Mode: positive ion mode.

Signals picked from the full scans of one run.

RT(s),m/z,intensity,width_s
518,426.218,3.2e3,12
519,383.206,6.0e3,3
519,248.055,5.0e3,4
519,245.099,4.4e3,3
519,166.106,1.1e4,109
519,577.414,4.7e3,12
519,133.074,3.0e3,29
519,151.090,2.8e3,7
520,191.127,2.9e3,6
520,504.360,9.9e3,3
520,459.303,9.1e3,3
520,403.237,4.5e3,4
520,347.177,2.9e3,2
520,306.128,2.8e3,40
520,481.283,5.5e3,3
520,300.098,2.8e3,10
520,100.075,2.7e3,102
521,139.096,3.5e3,40
521,226.952,3.0e3,3
521,190.107,4.5e3,86
521,175.097,3.8e3,39
522,247.163,5.7e3,5
522,243.941,3.4e3,12
522,428.334,4.6e3,17
522,516.385,2.7e3,3
522,230.141,4.3e3,12
523,176.117,3.4e3,28
524,383.207,5.5e3,3
525,245.099,4.5e3,6
525,220.023,7.7e3,8
525,383.202,5.5e3,26
525,321.314,5.3e3,4
525,171.149,2.7e3,68
526,236.070,5.4e3,10
526,191.128,2.7e3,14
528,247.163,4.6e3,3
528,245.099,4.6e3,4
528,472.358,3.3e3,3
529,218.151,2.9e3,3
530,312.328,1.7e4,4
531,441.297,1.6e4,7
531,236.073,4.9e3,3
531,664.464,2.9e3,3
532,419.313,4.5e3,6
532,444.330,4.9e3,25
533,248.055,4.2e3,5
533,577.412,2.7e3,24
533,215.093,2.7e3,9
534,426.219,2.8e3,4
535,245.099,4.0e3,6
536,217.107,1.6e4,3
539,236.070,3.9e3,5
540,332.331,1.8e4,2
540,312.325,1.3e4,2
540,393.214,9.0e3,3
540,140.998,7.4e3,1
540,167.992,6.4e3,1
540,280.095,4.9e3,13
540,382.310,3.9e3,3
540,318.926,3.1e3,2
541,359.239,6.2e3,33
541,426.221,3.3e3,3
541,414.272,2.9e3,8
541,229.142,9.4e3,2
541,576.412,6.5e3,4
541,245.099,4.0e3,3
541,220.026,5.9e3,4
541,664.458,2.7e3,10
542,176.120,3.0e3,5
543,455.313,6.0e3,7
544,280.095,2.7e3,2
544,220.023,5.7e3,7
545,314.111,3.0e3,23
546,248.055,3.7e3,3
548,165.115,4.5e3,4
548,230.141,2.8e3,2
549,270.282,3.3e3,3
550,229.142,8.4e3,2
550,133.074,2.8e3,7
551,245.099,4.4e3,2
552,270.279,3.3e3,7
553,229.139,7.5e3,2
553,236.070,3.7e3,17
553,248.059,3.4e3,8
554,220.026,5.5e3,12
555,139.099,3.0e3,3
555,175.100,2.7e3,4
558,328.125,2.7e3,28
558,245.102,4.3e3,4
559,190.957,4.6e3,63
559,406.260,3.1e3,5
559,444.334,3.0e3,5
560,164.121,3.3e3,3
560,229.142,8.6e3,11
562,217.107,1.7e4,6
562,494.315,3.0e3,16
564,188.958,4.8e3,63
565,229.139,9.0e3,3
565,245.099,4.4e3,8
567,220.023,5.6e3,3
567,236.070,3.9e3,10
568,494.313,2.9e3,3
568,248.059,3.5e3,8
570,209.201,2.0e4,3
570,141.000,1.0e4,1
570,312.327,9.8e3,3
570,338.340,9.0e3,1
570,167.992,7.7e3,2
570,310.310,7.0e3,3
570,280.095,4.9e3,11
570,318.930,4.9e3,2
570,192.942,2.7e3,2
570,122.096,2.6e3,8
571,425.216,3.1e3,15
571,217.104,1.9e4,25
571,444.331,3.3e3,15
571,247.163,3.0e3,4
571,133.074,2.9e3,21
571,538.342,2.7e3,22
572,229.139,9.8e3,4
572,359.240,5.5e3,32
572,245.099,4.9e3,5
572,625.390,2.8e3,30
573,236.070,4.7e3,5
573,218.151,2.8e3,1
573,175.096,2.8e3,30
574,229.142,1.0e4,11
576,177.112,3.4e3,9
576,248.059,3.4e3,3
576,220.026,5.7e3,5
576,406.267,3.6e3,6
576,177.116,2.9e3,4
577,243.944,2.9e3,3
577,362.903,4.1e3,75
577,247.167,3.3e3,5
577,444.334,2.8e3,3
578,245.099,4.7e3,2
578,236.070,4.8e3,5
578,247.163,2.9e3,3
579,357.135,3.0e3,5
579,538.348,2.8e3,3
579,220.023,5.4e3,4
580,247.167,3.2e3,4
581,220.026,5.6e3,7
581,175.098,3.0e3,5
582,229.139,8.9e3,1
582,245.099,4.4e3,3
582,406.261,3.8e3,5
584,218.151,3.2e3,9
584,243.941,3.6e3,5
585,248.059,3.1e3,2
589,248.055,3.6e3,4
589,247.167,3.4e3,5
589,229.142,9.2e3,6
589,220.023,5.6e3,6
590,245.099,4.1e3,3
592,243.944,4.5e3,4
592,177.112,3.1e3,13
592,416.363,5.8e3,5
593,229.139,9.6e3,5
593,218.151,3.7e3,3
594,248.055,3.4e3,3
595,220.026,4.9e3,2
596,247.167,3.6e3,6
596,217.104,1.9e4,15
596,230.141,3.2e3,19
596,248.052,3.0e3,3
596,245.099,4.8e3,6
596,243.944,4.2e3,3
598,243.941,4.5e3,10
600,332.331,1.7e4,2
600,141.000,1.1e4,1
600,393.210,9.4e3,2
600,310.310,7.6e3,3
600,338.337,7.5e3,3
600,167.992,6.4e3,2
600,318.926,4.4e3,2
600,382.310,3.4e3,1
600,404.249,2.9e3,2
601,625.393,3.4e3,23
601,444.331,3.3e3,39
601,177.112,3.3e3,24
601,175.097,3.2e3,32
601,338.342,3.1e3,23
601,230.138,3.0e3,4
601,220.023,6.2e3,8
601,576.409,6.0e3,75
601,494.315,4.1e3,34
601,190.108,3.6e3,59
601,218.151,2.9e3,3
602,176.118,3.0e3,42
603,229.142,1.0e4,2
604,217.107,1.9e4,2
605,220.026,5.5e3,6
605,243.944,3.4e3,5
608,229.142,1.0e4,5
608,357.138,2.9e3,33
610,247.163,4.1e3,2
610,230.141,3.3e3,12
611,190.105,3.3e3,2
